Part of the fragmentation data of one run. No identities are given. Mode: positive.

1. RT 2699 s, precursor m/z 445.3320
121.8982 7
132.1386 100
139.1493 9
149.0237 58
160.7982 7
173.0638 7
221.8161 8
229.1060 8
283.8731 7
314.3426 27
341.0175 23
359.0296 23
387.2218 6
427.3569 40

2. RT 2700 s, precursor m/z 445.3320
84.9933 8
99.0081 9
132.0181 6
139.0602 49
141.1009 18
287.0772 37
289.1877 35
305.2194 6
307.2293 28
323.2997 8
385.1033 6
427.3904 68
429.0269 100
436.9303 14

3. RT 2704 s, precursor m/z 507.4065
224.9343 5
243.0776 4
279.2837 5
409.4151 6
447.5053 12
448.4823 13
451.4644 5
465.4331 6
471.4968 17
475.5711 4
477.5570 4
489.5132 100
490.3791 20
495.3773 5

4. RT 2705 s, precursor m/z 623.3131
249.2847 4
267.2396 74
322.0281 51
371.0352 6
567.4304 3
604.6491 12
605.7506 40
606.3753 100

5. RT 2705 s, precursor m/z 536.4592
104.1073 9
149.0453 64
195.1397 11
221.0833 8
223.0641 10
239.0953 8
270.1729 10
281.0515 100
299.0625 99
326.9663 12
341.0178 13
344.9762 31
359.0258 13
415.0391 44

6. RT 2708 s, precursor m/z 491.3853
123.0548 4
219.1593 6
228.1169 4
369.3231 4
407.4901 3
413.3873 3
417.2966 3
431.4949 22
433.3016 10
449.5406 4
455.4695 7
473.5349 100
474.4957 11
483.0034 8

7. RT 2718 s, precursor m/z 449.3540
85.0153 39
86.0182 15
99.0237 28
100.0335 18
141.0221 97
142.0287 73
143.0220 22
289.0465 49
290.1327 93
291.1252 100
307.1855 11
308.1758 38
309.1687 51
431.4553 10

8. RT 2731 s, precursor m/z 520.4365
264.1469 100
398.3339 3
421.4953 3
447.4170 16
460.3521 3
462.3843 4
475.7938 4
484.7344 4
490.3570 4
492.6552 3
502.6046 34
503.4460 46

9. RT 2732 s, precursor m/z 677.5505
184.0738 100
185.0773 30
186.0781 13

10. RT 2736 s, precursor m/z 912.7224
283.1812 35
501.4069 31
629.7709 30
652.0858 81
652.7325 100
727.6719 34
776.5462 35
825.7160 42
827.7542 97
828.7233 41
853.7578 45
854.6972 43
894.5015 67
895.6597 43

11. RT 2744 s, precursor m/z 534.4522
343.2221 10
447.4469 50
452.4296 11
474.5094 17
479.3712 36
488.3974 15
489.5564 12
499.5464 15
502.5927 12
503.8856 13
516.5696 100
517.5232 65
525.7975 14
526.4236 18

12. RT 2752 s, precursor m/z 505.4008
375.3236 11
407.2993 18
419.3598 16
445.4753 21
447.4059 18
448.8010 18
449.5452 11
459.3885 26
463.3480 9
470.3555 12
479.0362 13
487.4751 100
488.5694 45
497.0100 16

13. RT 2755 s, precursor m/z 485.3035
214.2363 7
217.0259 10
359.2320 13
383.4131 15
410.4686 9
425.2940 44
427.2241 12
429.4288 8
443.4492 15
449.3520 8
457.5302 8
466.4812 29
467.4143 100
468.5168 43

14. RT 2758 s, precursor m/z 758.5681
184.0124 100
281.0409 5
313.3720 6
503.1436 7
573.6400 79
617.6539 3
671.6365 5
697.7404 6
698.6614 14
699.7167 11
700.6724 3
740.5658 5

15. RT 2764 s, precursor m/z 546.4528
346.0416 8
363.3897 6
406.7523 7
426.4321 6
434.4589 16
447.2028 44
462.2911 5
470.6750 5
471.4190 6
486.2453 23
510.6055 6
511.4296 9
528.5349 37
529.4412 100

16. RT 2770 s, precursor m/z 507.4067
223.2100 3
225.1918 6
243.2396 3
251.1692 4
253.0434 4
409.4490 3
447.4480 16
448.4348 12
451.3463 6
452.3865 3
461.5041 7
462.5014 12
489.5132 100
490.4512 10

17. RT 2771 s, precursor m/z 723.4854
146.9825 7
168.9941 5
184.0738 100
185.0769 10
194.9973 4
202.7589 5
230.1103 5
342.8943 5
540.4721 8
600.9316 5
634.3287 5
643.8854 5

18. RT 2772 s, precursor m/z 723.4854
184.0880 22
185.1054 11
269.9208 15
537.5792 22
538.6752 100
599.6097 52
600.7675 10
608.5698 17
625.6530 39
649.3463 11
664.6171 60
665.5687 58
705.7531 32
706.6888 35

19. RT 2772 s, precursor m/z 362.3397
99.1097 6
134.9256 7
138.0144 6
139.9536 7
270.2458 6
271.7518 7
362.3418 100

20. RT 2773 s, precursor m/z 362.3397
123.9412 36
218.2532 36
222.1981 38
246.0645 47
250.1384 100
270.1102 44
272.3402 47
277.2643 65
284.1937 22
303.0037 36
307.2568 57
316.3047 48
321.0530 26
344.8136 81

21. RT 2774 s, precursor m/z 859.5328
282.9992 100
413.4021 22
469.4939 35
577.5883 39
599.6208 42
617.6441 7
674.6426 4
697.7127 8
774.7141 4

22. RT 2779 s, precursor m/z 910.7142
282.9530 46
284.0126 10
505.2222 3
627.9919 11
628.6539 28
629.6734 5
648.6567 4
649.5582 19
650.5330 100
651.5552 21
668.8234 3
825.8404 4
826.5739 4
851.6034 4

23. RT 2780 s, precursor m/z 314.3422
296.3126 100
297.2042 11

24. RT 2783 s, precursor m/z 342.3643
282.2958 100
324.4017 4

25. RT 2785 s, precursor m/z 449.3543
85.0609 24
86.0406 11
99.1382 25
100.0588 14
141.0538 73
142.0695 71
143.0641 17
289.0940 42
290.1561 99
291.1575 100
307.1730 6
308.2161 19
309.2542 23
431.4954 10

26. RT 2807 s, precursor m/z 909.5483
282.9608 49
627.6052 23
649.5850 100
650.6193 7
667.6031 7

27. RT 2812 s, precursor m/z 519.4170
163.0876 5
363.3677 6
418.5095 4
419.3942 8
463.3789 91
473.6605 13
474.5255 8
475.4099 5
483.6638 9
490.4958 4
494.4376 4
500.3940 5
501.5216 100
502.4834 8

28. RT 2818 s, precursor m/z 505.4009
175.1991 9
221.2540 8
223.2236 11
336.3054 8
371.4535 9
404.3775 13
408.5020 8
447.3492 10
459.7366 16
469.5453 20
473.4357 14
487.3349 100
488.3216 13
497.0451 22

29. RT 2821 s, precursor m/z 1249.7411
730.4156 6
884.7756 100
885.8052 15
1046.8090 75
1047.8142 9

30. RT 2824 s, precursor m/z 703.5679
184.0388 100
185.0105 24
186.0116 11
685.6320 18

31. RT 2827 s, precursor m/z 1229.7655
635.2843 13
715.4943 13
736.8583 11
846.6564 17
927.8681 17
938.9550 100
957.5963 19
1037.2119 18
1060.0288 20
1067.9384 16
1111.6053 15
1171.6448 14
1193.5924 20
1211.9255 12

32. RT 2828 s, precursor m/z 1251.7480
884.7480 30
885.7224 100
886.7803 42
1046.8508 14
1047.7922 63
1048.7810 43
1049.8212 6

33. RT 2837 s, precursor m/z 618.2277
311.2795 22
361.4371 14
449.9235 19
542.3004 20
557.5725 19
558.4539 21
560.6455 28
562.7867 15
581.6832 20
586.7756 17
599.7055 100
600.6657 75
601.5554 35
607.1888 15

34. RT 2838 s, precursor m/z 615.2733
239.2225 45
340.1525 7
341.0506 8
342.0513 22
595.3193 3
596.4532 6
597.7556 55
598.3816 100

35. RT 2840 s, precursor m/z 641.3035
283.2434 34
327.3015 15
329.1167 12
354.3505 14
500.6118 45
517.5070 98
529.3915 13
543.6953 23
555.3989 18
583.5345 21
585.6119 76
596.5499 27
623.6972 100
624.7198 81

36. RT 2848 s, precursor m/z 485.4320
112.0755 6
152.1523 5
171.0065 8
305.3129 6
318.0671 6
329.1754 9
330.1748 18
343.1877 9
344.1920 17
373.1955 18
374.9423 5
429.2556 100
430.7690 6

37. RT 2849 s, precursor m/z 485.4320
149.0470 8
179.1343 10
209.2109 8
261.2570 7
330.2385 10
345.3734 10
425.4079 18
429.2841 100
430.2903 43
440.5010 18
450.4793 13
466.6538 17
467.3989 80
468.5024 40

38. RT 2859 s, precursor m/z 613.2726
239.1888 53
340.0519 31
595.6570 24
596.2719 100

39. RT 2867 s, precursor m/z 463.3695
99.0457 43
141.1108 67
142.0972 47
155.1372 45
193.0929 43
290.1622 67
291.2582 63
304.1872 50
305.1815 62
308.2882 42
309.2835 38
351.2343 100
445.4267 90
446.2456 38

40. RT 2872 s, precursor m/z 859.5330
264.9973 5
282.9696 100
413.3497 6
469.4216 7
577.5480 43
599.5834 41
617.6852 5

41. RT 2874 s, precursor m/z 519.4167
273.2102 7
311.2193 9
321.2523 6
359.4182 6
393.3656 10
423.7493 8
436.4202 5
443.4992 8
460.3828 5
461.3568 15
474.3937 8
477.0741 9
501.4495 100
502.5075 7

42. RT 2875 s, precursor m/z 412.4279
171.0058 9
189.0164 23
301.1415 100
338.3774 3

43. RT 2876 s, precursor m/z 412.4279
151.1105 4
167.2046 10
169.1816 5
215.1920 4
233.1360 7
275.3207 5
301.2941 64
353.2556 5
354.3927 8
356.3745 7
367.2943 4
382.7655 10
394.4582 100
395.4465 99

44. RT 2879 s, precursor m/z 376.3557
196.0076 17
217.2541 19
258.2921 16
259.1908 24
277.2576 13
289.3009 44
293.1943 22
299.2328 14
316.2903 13
320.3041 20
335.3139 12
358.3537 100
366.7705 13
368.2437 16

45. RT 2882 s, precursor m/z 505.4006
279.2999 8
355.9568 6
373.4475 7
429.3440 7
431.3378 6
445.6927 14
447.3737 15
449.4569 71
459.5150 10
460.5570 9
487.4660 100
488.4867 15
496.9502 12
497.5554 13

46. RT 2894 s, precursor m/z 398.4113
137.0432 5
173.1182 4
197.1828 4
198.9888 17
253.1945 4
299.1438 100
301.3210 4
326.3416 6
329.2691 4
338.3749 6
342.3695 3
356.3798 6
380.4308 69
381.3374 17

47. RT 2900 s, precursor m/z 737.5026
135.1471 4
184.0738 100
185.0782 10
191.1342 4
207.0865 5
209.2480 4
304.3390 4
430.4845 4
444.1801 5
452.4730 4
552.5140 11
596.4763 11

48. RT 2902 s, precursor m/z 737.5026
184.1012 8
185.0916 3
482.5122 3
551.6617 13
552.6258 100
595.6104 4
596.6620 37
625.8076 4
639.6461 11
661.8712 4
679.6303 7
719.8001 7

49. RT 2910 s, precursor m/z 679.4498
184.0102 16
185.0680 3
567.3845 19
607.4902 4
623.4741 100
624.1397 4

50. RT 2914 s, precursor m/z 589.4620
277.1696 9
341.3311 13
448.1956 14
474.4503 9
495.4171 9
503.2899 9
515.6593 13
531.5664 80
533.4864 15
553.5854 11
554.3785 14
570.5874 11
571.7286 100
572.4655 19

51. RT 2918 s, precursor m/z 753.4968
184.0730 93
304.3071 19
469.5506 19
612.7094 33
647.5453 25
655.7818 48
680.4647 28
690.6167 23
693.9072 63
694.6384 100
695.5737 87
706.4117 65
735.9439 44
736.6603 24

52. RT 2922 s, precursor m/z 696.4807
420.3462 4
476.4526 4
622.5324 7
640.5419 13
647.5524 3
648.5764 100
678.5427 11
679.5744 74

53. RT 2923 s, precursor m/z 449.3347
85.0363 18
86.0857 11
99.0246 18
141.0645 69
142.1440 48
143.0685 13
150.0113 10
289.2336 42
290.2222 82
291.2545 100
308.2767 17
309.1788 34
391.4408 13
431.4170 89

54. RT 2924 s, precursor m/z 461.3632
83.0979 6
85.0432 32
99.0621 42
113.0083 10
141.0632 76
148.9340 10
155.0549 73
289.1333 100
303.0922 96
307.1594 38
321.1588 28

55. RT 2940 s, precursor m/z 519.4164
333.1926 6
335.2856 5
393.1798 5
459.5122 6
461.3617 9
473.3713 5
474.4283 9
477.3815 6
483.4625 6
491.6827 4
501.4765 100
502.4364 14
503.1695 5
510.8384 11

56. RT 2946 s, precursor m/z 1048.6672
527.2778 4
884.7927 15
885.7504 100
886.7551 91
887.7656 24

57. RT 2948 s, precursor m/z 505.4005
193.1388 7
225.1884 10
389.2925 6
443.4172 8
445.3871 8
447.4660 32
449.3738 8
469.4986 11
473.5087 6
486.4860 9
487.4434 100
488.3869 37
489.3446 11
497.2078 21

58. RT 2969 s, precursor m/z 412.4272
282.3509 4
300.3019 13
301.1851 28
352.3705 5
356.3198 5
367.3027 4
394.4070 100
395.3358 23

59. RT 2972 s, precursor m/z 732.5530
184.0017 100
184.9856 12
185.9845 5
578.6082 14
715.7591 3

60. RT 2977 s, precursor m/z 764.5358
184.0738 98
577.5195 16
578.5225 18
579.5270 100
581.4559 5
623.4952 8
666.4597 7

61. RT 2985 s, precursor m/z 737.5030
184.0739 30
185.0777 5
299.1427 5
327.1748 12
345.1848 6
552.5104 7
605.3766 7
639.4416 100
661.4359 5

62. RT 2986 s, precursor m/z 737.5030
184.0633 5
481.3469 3
551.6083 5
552.5465 53
639.5351 100
679.6497 21
719.6428 4

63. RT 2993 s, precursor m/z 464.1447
147.0663 5
149.0452 38
150.0440 5
151.0419 16
167.0557 11
225.0451 11
227.0410 7
326.9850 9
341.0155 16
342.0192 15
343.0159 89
359.0291 16
360.0277 17
361.0266 100

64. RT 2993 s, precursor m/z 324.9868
193.1660 7
207.1290 12
211.1605 8
212.1773 5
213.2021 6
223.9495 13
264.1783 8
265.1180 13
266.1958 8
279.3495 6
289.3239 19
294.8159 9
296.3343 13
307.3501 100

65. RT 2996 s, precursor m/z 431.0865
341.0490 22
342.0526 36
343.0388 100
359.0184 5
360.0270 7
361.0274 21

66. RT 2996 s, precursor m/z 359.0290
90.0591 76
105.0158 76
207.1151 82
218.1187 77
272.1290 86
300.2004 96
308.1867 76
325.9609 100

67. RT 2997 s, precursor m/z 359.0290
173.1102 25
191.2324 33
205.1787 35
211.1331 31
227.7357 31
247.2223 38
289.3257 25
301.9521 47
317.3528 41
323.1281 63
340.3244 48
341.3513 65
342.1738 100
345.1732 37

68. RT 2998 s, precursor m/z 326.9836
98.9156 4
113.0395 5
133.1771 7
174.9430 13
176.9556 11
250.9483 100
253.1869 5
267.2342 11
271.8742 5
281.1633 6
285.0344 4
291.1731 5
308.3330 11
309.2028 11

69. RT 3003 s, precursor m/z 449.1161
147.0663 7
149.0454 29
150.0437 7
151.0419 33
227.0409 12
326.9856 6
328.9809 9
343.0172 43
344.0172 28
345.0141 91
361.0267 46
362.0273 31
363.0243 100
433.0891 5

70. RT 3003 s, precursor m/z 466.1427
149.0453 13
151.0414 24
247.2473 6
324.9602 8
340.9954 10
343.0168 38
344.0165 30
345.0139 100
347.7274 6
361.0277 42
362.0288 29
363.0246 98
433.0854 40
440.7025 6

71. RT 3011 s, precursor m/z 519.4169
263.3022 3
269.1421 5
375.3631 4
459.4680 7
461.3904 14
463.4256 9
473.6750 6
474.5373 12
477.6976 15
483.6786 5
491.4291 6
501.5495 100
502.5036 10
510.9997 4

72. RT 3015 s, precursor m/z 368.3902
106.0994 8
132.1314 6
171.1920 5
207.1116 4
211.2619 7
212.2629 6
270.2680 5
281.1559 17
312.2667 12
327.2028 4
332.4078 12
333.3520 6
350.3720 100
353.2918 5

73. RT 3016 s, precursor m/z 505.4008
265.2470 4
295.2501 4
355.9481 6
379.4091 6
395.3331 4
445.5402 15
447.3528 13
449.4636 7
461.2980 4
469.5430 11
487.4961 100
488.4604 24
490.5333 5
497.0033 17

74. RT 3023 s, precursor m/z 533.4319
229.1387 10
347.3611 8
457.4313 8
473.4065 15
475.5568 21
477.4832 7
487.3690 18
491.5164 6
501.1992 7
505.6116 9
514.5381 10
515.5098 100
516.5207 19
525.1244 21

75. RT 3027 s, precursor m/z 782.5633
184.0194 100
185.0745 23
186.0672 7
599.6870 6
628.7041 9
641.7095 4
723.6008 38
724.7510 3
765.6351 5

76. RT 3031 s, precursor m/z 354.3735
103.0922 97
175.1439 54
194.2154 13
258.0381 10
266.1851 7
275.2519 8
294.0395 17
298.2740 34
308.3674 7
309.3159 16
311.2997 21
313.2708 12
326.3087 15
336.3889 100

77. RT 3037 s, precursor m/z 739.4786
597.7708 11
598.5906 100
641.5161 16
721.8467 4
722.4671 10

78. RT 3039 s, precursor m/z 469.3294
151.1357 4
169.1162 6
217.1427 5
329.1909 56
330.2532 4
391.3417 5
399.2709 5
407.4279 4
409.4798 7
413.4251 4
435.4917 6
450.7545 15
451.4641 72
452.4200 100

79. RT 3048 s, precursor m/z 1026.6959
522.6993 30
540.5941 100
541.2568 3
702.7280 28
864.6871 43
1008.7886 5

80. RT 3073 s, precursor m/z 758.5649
183.9973 100
184.9575 17
186.0612 5
604.5629 10

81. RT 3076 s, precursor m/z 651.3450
277.2375 13
295.2423 100
321.9780 50
371.0767 5
595.4694 4
632.7853 5
633.7429 28
634.3698 87

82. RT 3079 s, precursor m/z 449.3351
85.0897 26
99.0204 16
100.1385 13
141.0491 66
142.0770 49
143.1359 12
289.1562 31
290.1515 78
291.2309 70
308.2583 23
309.3430 22
391.4514 13
431.4792 100
433.1931 21

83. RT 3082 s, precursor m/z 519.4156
137.1286 4
209.0719 4
277.1417 4
291.3495 4
335.3845 5
393.3650 5
459.5526 12
460.5404 6
461.4391 14
463.5089 6
483.2743 9
501.5331 100
502.5426 12
511.0507 8

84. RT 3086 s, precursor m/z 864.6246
184.0671 6
283.0442 5
679.6507 100
681.7038 8
766.7591 4
779.6246 14
805.7088 29
806.7026 51
846.5742 11
847.6732 7

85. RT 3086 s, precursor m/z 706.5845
125.0000 4
184.0739 100
185.0773 29
186.0781 23

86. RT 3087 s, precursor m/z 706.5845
184.0162 100
185.0075 33
186.0183 19
687.7242 6
688.7745 11

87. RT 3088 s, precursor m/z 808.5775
184.0357 100
185.0119 16
185.9926 4
749.7504 13

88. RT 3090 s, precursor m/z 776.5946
183.9904 5
591.5800 100
635.5547 19
717.5061 12
718.5732 16

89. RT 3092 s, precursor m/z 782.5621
183.9552 100
184.9411 19
185.9308 5
262.0800 4
599.5497 4
722.5533 3
723.5511 22

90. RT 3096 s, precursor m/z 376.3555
107.0779 15
126.0872 14
151.1073 18
184.0173 16
223.1949 14
271.2669 22
283.3539 15
293.1935 41
315.1859 11
316.3195 15
357.4220 17
358.4291 100
359.3142 47
360.0471 11

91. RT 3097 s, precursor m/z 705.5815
184.0480 100
185.0174 27
186.0326 7
686.7133 6
687.6952 11

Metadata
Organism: Homo sapiens
Instrument: LTQ Orbitrap Velos
Preparation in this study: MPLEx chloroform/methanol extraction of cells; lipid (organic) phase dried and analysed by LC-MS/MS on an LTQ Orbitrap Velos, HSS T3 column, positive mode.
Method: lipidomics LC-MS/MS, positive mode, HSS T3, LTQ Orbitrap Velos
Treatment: mock infection (no virus)
Material: primary lung fibroblasts
Time: 12 h
Data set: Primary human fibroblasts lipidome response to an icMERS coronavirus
